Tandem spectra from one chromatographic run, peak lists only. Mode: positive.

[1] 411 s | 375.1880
mz  Abundance
110.067  277
112.110  480
177.095  243
234.071  367
235.095  273
235.146  277
243.118  258
250.031  232
252.152  415
263.150  285
275.215  1000
276.130  251
276.151  255
277.141  292
293.151  319
293.168  308
293.226  330
293.237  541
294.201  271
294.215  750
294.248  464
317.153  631
317.173  705
317.186  534
331.216  262
335.180  329
357.211  468
358.239  412

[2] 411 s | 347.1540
mz  Abundance
109.102  167
123.081  414
135.080  254
149.100  140
160.125  124
161.102  217
164.106  125
178.126  125
201.123  245
203.111  222
209.079  233
247.181  370
259.165  1000
259.176  539
260.171  293
265.111  229
265.191  190
266.165  161
271.140  229
285.183  238
289.139  839
289.153  602
301.180  729
329.172  594
329.187  218
330.183  252
330.194  156
347.150  332

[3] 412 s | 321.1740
mz  Abundance
94.081  76
107.087  78
109.109  56
113.033  130
123.117  58
124.050  56
131.090  51
136.091  60
137.103  46
138.101  50
151.121  85
159.120  46
161.091  96
173.095  81
175.113  57
177.061  45
180.105  82
197.121  57
204.099  68
239.140  59
240.128  251
263.160  1000
263.171  419
264.161  90
265.157  54
303.194  74
304.244  89
321.171  253

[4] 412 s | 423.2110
mz  Abundance
93.073  866
110.072  464
112.113  363
112.120  357
123.086  456
149.025  486
159.113  369
179.108  369
183.118  397
189.160  573
193.136  452
236.245  586
255.227  369
274.157  492
279.160  499
283.158  380
319.226  402
341.223  972
342.221  564
342.276  369
357.732  531
363.220  536
363.243  369
364.226  469
366.207  447
389.176  374
405.225  1000
406.318  397

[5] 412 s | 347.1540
mz  Abundance
105.071  97
107.090  101
123.081  167
135.086  97
148.114  86
161.100  122
163.113  107
175.112  84
177.099  107
201.124  104
209.083  164
221.127  104
247.137  91
247.187  112
259.170  1000
260.173  148
262.153  94
266.128  128
285.177  205
285.190  269
287.167  87
289.142  561
301.181  263
302.185  109
328.204  102
329.167  339
329.182  296
330.177  133

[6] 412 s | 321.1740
mz  Abundance
105.032  113
112.110  111
119.083  97
121.100  105
123.082  121
123.125  153
133.100  68
133.111  80
149.022  73
150.106  113
151.112  125
169.104  100
177.121  73
180.098  112
182.128  67
214.088  66
215.137  74
221.203  69
222.120  70
240.087  129
240.126  157
261.148  107
263.158  867
263.172  1000
264.164  264
301.195  74
303.197  184
305.230  94

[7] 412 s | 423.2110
mz  Abundance
112.116  604
113.120  510
123.044  280
123.082  408
139.117  547
181.082  306
197.078  306
235.104  309
235.137  293
242.118  342
242.130  345
260.250  302
279.159  364
292.987  289
324.248  297
333.162  315
333.277  364
341.227  781
342.259  866
364.213  320
365.195  741
365.220  1000
365.239  624
405.263  969
406.216  282
406.232  307
406.284  576
406.303  284

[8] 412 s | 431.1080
mz  Abundance
149.023  1000
150.028  56
189.056  181
207.065  773
208.069  59
265.108  206
266.112  30
297.039  280
298.046  47
355.081  141

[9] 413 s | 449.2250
mz  Abundance
112.113  136
126.132  70
149.024  1000
150.025  95
167.997  67
189.055  291
204.982  236
207.066  872
208.071  149
265.109  280
265.123  63
266.112  108
297.042  353
352.999  879
353.011  344
354.001  192
355.081  65
356.089  171
377.247  63
387.253  94
391.213  179
392.219  64
393.030  90
411.028  210
411.044  466
413.136  77
413.233  63
431.260  122

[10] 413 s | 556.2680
mz  Abundance
101.060  193
101.108  177
103.073  360
103.078  327
112.116  165
114.093  234
117.090  513
123.119  177
135.081  184
147.103  313
170.120  187
207.067  165
217.110  188
256.152  314
318.751  203
422.234  221
456.247  190
458.201  193
469.083  1000
469.104  238
470.086  408
472.764  231
474.292  180
475.286  168
497.244  234
513.263  168
521.261  212
539.297  206

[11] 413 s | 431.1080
mz  Abundance
149.023  1000
150.027  47
189.056  164
207.065  728
208.068  47
265.107  163
297.039  280
298.042  41
355.083  147

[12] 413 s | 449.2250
mz  Abundance
112.114  135
123.078  45
149.025  1000
189.049  67
189.058  43
204.982  132
207.066  620
208.071  66
265.111  199
297.041  215
349.192  46
352.992  378
353.003  626
355.076  43
356.089  63
361.236  57
368.217  43
377.258  42
389.228  42
391.203  88
392.211  98
393.027  39
411.038  325
412.042  79
413.123  52
431.209  53
431.243  92
432.229  58

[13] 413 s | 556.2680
mz  Abundance
101.060  263
103.074  646
112.111  235
114.092  214
136.079  251
193.054  235
197.116  272
199.077  243
207.064  306
213.115  272
272.171  272
302.129  276
309.205  420
341.679  259
350.176  247
352.982  337
353.005  239
353.025  235
410.237  226
412.043  284
429.279  300
469.080  1000
470.095  346
505.762  268
512.250  428
513.170  272
516.258  325
538.311  251

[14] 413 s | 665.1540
mz  Abundance
112.112  30
112.118  32
149.021  151
149.031  76
207.067  670
208.066  55
208.075  42
265.106  291
265.121  73
266.113  28
309.048  27
329.087  38
352.995  39
355.082  207
356.079  31
411.043  96
413.122  285
414.131  99
450.103  139
451.111  31
469.080  1000
470.082  155
617.097  87
617.115  30
618.093  32
618.112  28
635.117  33
647.387  32

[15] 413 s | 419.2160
mz  Abundance
109.075  261
112.116  229
220.137  428
233.119  346
236.130  268
266.208  395
291.162  232
301.229  229
302.207  248
318.219  232
319.236  984
319.254  402
320.227  611
331.181  305
331.194  462
331.227  453
333.244  239
337.218  417
337.252  428
359.188  304
361.168  337
361.196  712
373.200  275
383.220  291
401.233  775
401.319  1000
402.214  390
402.330  460

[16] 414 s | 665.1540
mz  Abundance
149.021  189
149.028  153
167.040  32
207.066  1000
208.069  98
265.108  381
266.110  68
266.122  66
297.039  62
309.054  42
329.094  38
355.080  146
411.033  39
411.051  78
413.126  437
414.125  68
420.706  30
441.172  33
450.099  154
450.115  116
451.103  39
469.081  920
470.065  43
470.083  152
519.745  40
588.430  37
617.087  41
617.107  47

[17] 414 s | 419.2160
mz  Abundance
107.086  147
112.113  239
131.082  202
147.082  160
209.081  141
220.139  156
233.114  218
235.223  222
261.151  308
262.147  196
266.203  179
266.214  186
271.130  154
317.213  358
318.210  231
319.212  378
319.236  1000
320.226  214
320.237  159
320.255  257
331.230  253
337.227  444
337.249  343
360.214  149
361.200  479
401.248  168
402.228  158
402.318  281

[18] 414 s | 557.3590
mz  Abundance
69.073  316
89.059  562
101.057  379
103.078  1000
112.107  372
112.115  634
117.092  498
123.081  457
147.102  549
147.111  604
205.154  486
229.048  412
254.207  576
266.127  486
267.159  397
298.115  520
309.217  582
343.176  311
363.113  622
385.090  322
411.237  390
422.171  407
425.273  316
446.835  316
455.177  367
516.204  316
539.326  537
540.337  701

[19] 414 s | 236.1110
mz  Abundance
105.070  35
111.044  25
191.109  64
206.101  27
208.113  91
220.113  92
220.121  30
221.121  1000
222.125  131

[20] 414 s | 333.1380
mz  Abundance
86.098  188
110.072  288
114.093  254
137.098  215
145.099  192
145.112  231
163.112  269
166.086  204
178.132  205
189.129  350
204.106  204
204.980  301
204.987  247
205.121  185
206.121  580
207.136  546
224.204  204
251.152  1000
251.186  204
275.127  350
287.201  223
292.160  188
293.143  287
293.171  795
293.183  249
298.221  324
316.206  200
316.243  812

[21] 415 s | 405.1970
mz  Abundance
112.110  346
119.057  149
135.083  277
140.108  140
163.119  208
179.103  210
191.079  145
233.077  171
275.173  149
288.198  164
290.160  169
299.130  765
300.144  348
305.228  401
305.237  162
317.206  1000
317.217  393
323.190  155
343.226  207
345.172  383
346.194  210
347.180  184
359.222  181
365.177  226
367.236  192
387.181  234
387.210  421
388.240  313

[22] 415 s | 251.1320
mz  Abundance
81.071  355
93.071  1000
95.092  339
99.032  460
104.041  339
109.098  306
112.113  379
119.090  278
121.105  387
123.122  282
124.111  920
126.088  298
134.107  282
141.080  435
169.103  363
175.120  452
181.057  306
193.088  347
194.108  387
195.117  855
205.087  395
205.122  323
205.160  460
208.111  298
222.127  605
233.120  379
236.139  637
237.149  500

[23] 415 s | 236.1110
mz  Abundance
111.046  27
191.110  38
207.100  31
208.111  53
220.114  81
221.121  1000
222.122  76
234.130  22

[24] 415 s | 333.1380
mz  Abundance
103.055  538
121.109  869
147.116  478
157.100  538
165.098  464
165.137  472
178.135  505
187.148  522
191.078  488
196.132  497
204.983  1000
205.189  505
221.139  455
224.125  472
224.169  488
233.191  662
251.098  637
251.148  455
251.185  894
251.231  555
289.177  662
291.247  704
293.122  629
293.171  677
315.194  546
316.221  861
316.240  816
317.226  471

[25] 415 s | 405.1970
mz  Abundance
89.066  130
112.112  222
112.119  184
123.082  347
123.100  127
135.083  198
147.119  142
149.031  151
219.098  148
261.140  142
264.118  143
277.137  166
299.129  460
300.138  132
305.175  156
305.232  314
309.207  156
317.211  1000
318.212  188
323.192  146
323.243  243
343.224  135
347.178  411
359.216  236
369.193  142
387.212  569
387.255  220
388.325  149

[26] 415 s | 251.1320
mz  Abundance
79.054  381
79.061  351
83.056  581
91.053  512
94.070  252
95.084  588
105.076  336
109.101  359
115.051  489
123.079  749
140.064  290
149.108  367
155.095  336
159.121  345
161.098  290
168.081  298
172.119  260
177.138  328
183.098  313
183.115  260
194.108  298
208.111  389
210.132  756
222.132  1000
224.147  367
236.140  930
236.156  278
237.153  771

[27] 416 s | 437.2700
mz  Abundance
105.073  195
111.082  139
112.111  287
135.117  127
149.025  486
155.031  240
155.038  159
161.130  130
175.146  169
207.066  504
251.161  123
277.213  171
281.120  172
318.247  142
336.256  218
349.280  163
375.249  140
377.193  132
377.230  238
379.103  458
379.213  184
379.254  217
419.238  390
419.269  178
420.268  153
420.289  325
421.267  174
437.273  1000

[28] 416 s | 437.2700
mz  Abundance
112.111  559
123.080  312
127.120  363
135.075  282
149.023  965
149.029  362
161.132  359
207.062  670
207.073  898
213.074  856
231.220  351
237.115  415
282.100  308
328.246  346
349.235  380
355.224  496
356.195  288
356.222  402
379.098  724
379.114  516
379.206  301
379.220  374
379.246  577
393.257  291
397.164  329
419.215  333
419.245  1000
420.273  338

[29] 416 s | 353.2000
mz  Abundance
81.036  132
81.070  151
109.103  240
113.058  171
119.086  187
125.100  295
149.023  500
152.146  139
163.112  145
171.093  197
171.117  147
173.067  129
180.082  134
180.139  150
182.124  129
182.159  137
185.124  145
189.120  129
193.086  234
218.084  153
226.092  147
232.817  147
272.207  147
293.221  174
297.039  1000
307.119  153
312.155  144
335.225  334

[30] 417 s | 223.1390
mz  Abundance
67.059  164
79.053  77
81.071  99
91.055  130
93.071  140
95.086  1000
96.088  77
97.968  118
105.071  234
107.086  200
109.064  151
109.101  85
119.091  220
121.099  138
123.074  125
123.083  410
135.121  85
147.122  227
163.154  141
165.123  144
165.132  212
167.038  79
167.069  162
167.079  75
181.090  96
194.100  80
195.108  121
208.114  84

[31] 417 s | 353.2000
mz  Abundance
96.092  106
107.087  197
119.088  149
125.027  104
149.023  392
152.143  162
167.109  148
172.130  132
174.138  102
179.061  113
189.128  121
200.041  104
211.072  128
211.122  100
224.144  102
226.155  117
227.207  110
249.087  180
254.084  190
271.184  168
272.135  100
292.179  104
297.038  1000
310.106  108
335.217  150
335.243  136
336.169  97
351.141  186

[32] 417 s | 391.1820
mz  Abundance
107.049  223
123.089  173
135.078  296
149.023  573
149.032  250
163.078  199
163.110  391
165.091  215
175.072  199
251.124  391
253.112  223
279.127  178
291.160  375
293.141  283
309.144  210
309.167  378
333.167  617
333.182  242
333.203  517
334.166  197
334.188  288
347.214  317
351.153  554
351.185  177
373.196  1000
373.223  186
373.245  227
374.266  234

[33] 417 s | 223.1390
mz  Abundance
67.054  309
77.036  167
81.071  294
91.055  417
93.071  197
95.085  1000
95.095  468
97.969  172
105.070  366
107.055  221
107.082  452
109.107  265
119.086  597
123.072  182
123.080  863
123.088  611
124.080  225
135.121  157
147.117  622
149.045  147
159.113  160
165.130  790
167.070  282
178.072  184
181.114  150
208.086  169
208.108  330
209.121  162

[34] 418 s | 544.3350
mz  Abundance
87.046  1000
101.055  136
101.062  176
112.110  126
121.030  119
125.097  154
153.090  106
165.094  115
181.121  101
184.074  112
191.157  132
219.107  101
224.130  115
241.190  221
285.157  104
290.201  130
334.179  181
345.093  128
352.190  108
363.212  152
385.122  108
422.338  141
444.259  135
487.285  181
496.792  152
526.316  278
530.763  192
544.334  793

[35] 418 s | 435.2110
mz  Abundance
107.090  512
112.112  939
126.129  343
145.105  300
175.165  343
207.069  305
208.103  317
223.107  329
251.126  305
291.201  495
307.185  360
331.191  326
347.224  940
352.171  322
353.218  427
361.179  378
373.243  883
373.265  338
375.238  499
376.208  364
377.225  388
377.240  743
378.196  326
378.241  365
394.163  305
417.227  634
417.271  1000
418.281  343

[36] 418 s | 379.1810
mz  Abundance
83.062  521
121.039  346
123.080  228
150.135  264
193.120  326
207.135  221
213.141  218
232.033  208
237.113  462
259.180  231
263.100  287
279.200  198
291.192  307
291.227  218
297.155  218
298.177  297
303.190  204
317.212  470
317.251  244
319.193  326
321.167  320
321.205  1000
334.211  208
335.218  512
336.760  280
361.196  475
361.231  866
362.319  303

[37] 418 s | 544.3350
mz  Abundance
87.043  880
87.051  553
101.057  124
103.082  161
112.111  120
149.028  209
149.036  187
169.085  129
207.068  420
213.134  226
221.098  122
264.240  149
267.182  129
353.213  127
392.156  149
425.233  249
428.283  131
437.728  136
443.232  168
464.251  140
472.803  124
501.275  441
502.591  188
504.082  120
516.271  123
526.355  140
527.251  153
544.341  1000

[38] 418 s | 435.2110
mz  Abundance
100.112  379
112.112  766
114.097  228
126.130  232
135.090  270
217.080  236
245.127  239
249.142  243
267.122  316
307.156  417
335.153  263
347.221  417
347.266  371
353.235  349
357.866  243
373.229  497
373.246  886
375.217  819
377.197  525
377.224  939
381.216  377
394.219  251
394.237  271
407.235  278
417.226  1000
417.281  344
418.216  248
418.267  290

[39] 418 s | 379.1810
mz  Abundance
112.119  214
193.132  163
199.150  140
210.089  147
221.080  152
223.100  158
257.155  137
261.146  298
261.154  158
291.192  318
291.210  207
297.147  163
297.180  148
298.187  206
303.194  147
317.198  158
317.217  341
319.187  229
321.171  163
321.207  1000
333.211  183
343.163  193
344.235  142
361.203  419
361.241  328
362.224  150
362.257  168
379.178  257

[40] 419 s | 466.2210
mz  Abundance
104.117  351
112.111  453
112.117  372
141.096  446
149.024  358
156.116  358
186.922  345
219.125  399
225.150  453
229.100  399
233.079  703
249.147  426
253.139  480
319.138  370
328.232  351
341.727  351
384.204  642
385.249  743
404.293  453
407.237  699
407.256  367
407.270  611
409.256  1000
425.186  487
426.195  439
448.273  673
448.327  971
449.286  453

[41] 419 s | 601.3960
mz  Abundance
59.048  588
89.063  468
89.067  265
101.063  446
103.073  883
103.080  951
112.115  267
133.082  289
133.091  591
145.099  293
147.103  1000
148.111  309
161.114  328
250.151  274
263.181  284
334.237  279
361.156  288
378.253  270
395.799  348
401.130  358
475.295  397
502.367  274
540.809  270
558.328  343
567.303  299
583.353  324
584.343  404
584.375  517

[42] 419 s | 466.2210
mz  Abundance
112.107  335
112.113  1000
123.090  264
138.096  264
152.115  448
159.120  240
221.161  243
233.075  500
233.087  277
251.121  245
272.140  273
279.159  255
287.168  316
295.156  273
328.133  335
332.189  264
376.264  358
377.215  358
382.164  368
385.257  316
407.242  528
407.288  325
408.217  306
408.295  245
409.248  506
413.300  424
448.248  260
449.259  448

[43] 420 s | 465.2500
mz  Abundance
112.111  55
123.085  58
135.081  58
233.080  251
234.084  61
320.234  46
321.170  39
338.198  39
341.250  45
351.166  37
377.265  129
378.318  46
403.235  49
405.171  38
405.196  39
405.217  83
405.229  149
406.221  51
406.237  58
407.197  56
407.242  110
408.236  47
447.231  48
447.271  81
447.287  51
448.242  44
448.274  55
465.243  1000

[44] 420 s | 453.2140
mz  Abundance
91.055  302
91.060  496
100.113  222
105.034  282
112.117  262
114.059  311
133.095  313
136.116  333
152.066  254
160.057  500
160.082  401
181.128  353
207.069  593
222.151  270
242.139  1000
248.087  262
248.110  234
249.162  250
266.100  605
267.155  325
348.178  622
348.212  266
354.204  254
393.265  322
406.241  234
408.189  246
435.239  222
435.257  363

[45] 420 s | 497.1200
mz  Abundance
112.113  73
142.124  59
147.125  58
149.027  80
193.053  75
207.061  105
217.113  65
229.048  114
251.094  1000
252.099  78
265.106  531
266.118  61
337.225  81
339.204  58
387.247  80
391.302  82
398.284  82
402.304  122
415.218  66
415.259  66
425.270  69
426.262  65
436.243  58
439.092  81
439.107  115
453.330  64
479.210  115
488.746  62

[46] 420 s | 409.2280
mz  Abundance
123.082  326
139.063  407
157.104  454
179.108  349
195.132  372
220.092  366
225.097  430
237.152  337
242.135  433
248.166  349
255.106  332
266.125  326
273.160  552
275.212  360
302.188  343
309.236  395
327.184  425
327.224  345
347.245  506
347.263  1000
349.195  558
351.233  608
373.233  477
381.153  366
391.183  425
391.243  541
392.247  512
392.287  465

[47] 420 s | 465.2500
mz  Abundance
112.114  105
121.107  211
173.146  92
179.063  100
211.102  213
233.079  1000
246.155  92
251.122  127
259.174  91
295.127  102
299.121  102
299.136  167
311.771  131
315.186  105
377.221  155
377.259  114
403.280  111
405.222  356
405.254  213
407.161  205
407.230  124
407.243  429
421.225  125
447.231  124
447.246  94
447.276  134
448.242  151
448.318  113

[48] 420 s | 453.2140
mz  Abundance
91.057  369
112.113  421
149.030  290
156.107  358
165.093  327
199.075  409
203.152  360
207.068  346
242.144  546
265.116  496
266.104  465
266.124  454
288.157  304
320.183  491
348.178  751
348.195  841
371.213  457
385.181  318
393.232  282
394.237  266
397.183  279
407.236  304
413.193  523
425.518  266
435.246  601
435.298  1000
436.338  449
453.212  860

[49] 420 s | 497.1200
mz  Abundance
109.104  146
112.114  200
126.131  136
149.024  154
149.032  225
170.053  124
193.051  162
194.055  137
207.063  430
229.062  151
251.091  1000
252.097  131
265.107  921
273.107  144
273.133  136
298.163  169
325.208  241
327.273  185
342.215  151
356.187  140
394.829  151
398.210  144
399.225  146
402.758  144
438.183  216
439.104  342
439.120  243
451.246  130

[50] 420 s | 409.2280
mz  Abundance
93.070  198
112.112  546
126.126  178
126.135  180
157.105  233
195.109  179
207.198  198
223.135  214
253.097  215
253.147  280
276.104  198
279.062  270
291.169  198
310.143  186
310.235  176
321.206  248
321.252  519
327.223  202
347.253  204
349.187  179
349.201  233
351.183  431
351.248  293
352.220  198
353.205  244
380.227  283
391.206  463
391.243  1000

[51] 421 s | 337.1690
mz  Abundance
93.069  259
95.093  362
112.115  419
119.089  264
123.076  316
123.117  309
137.102  364
146.108  259
147.121  350
149.025  460
163.111  496
167.153  264
171.122  314
173.077  382
174.104  296
175.110  237
194.111  246
208.093  381
214.129  405
220.099  391
243.216  287
291.190  532
302.195  391
313.127  232
319.193  893
319.207  972
319.277  396
337.164  1000

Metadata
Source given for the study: cover crops
Preparation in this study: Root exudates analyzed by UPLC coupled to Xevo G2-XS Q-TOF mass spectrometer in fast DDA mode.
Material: root exudate
Study: CoverCrop RootExudates LCMS/MS DDA
Keywords: cover crops
Accession: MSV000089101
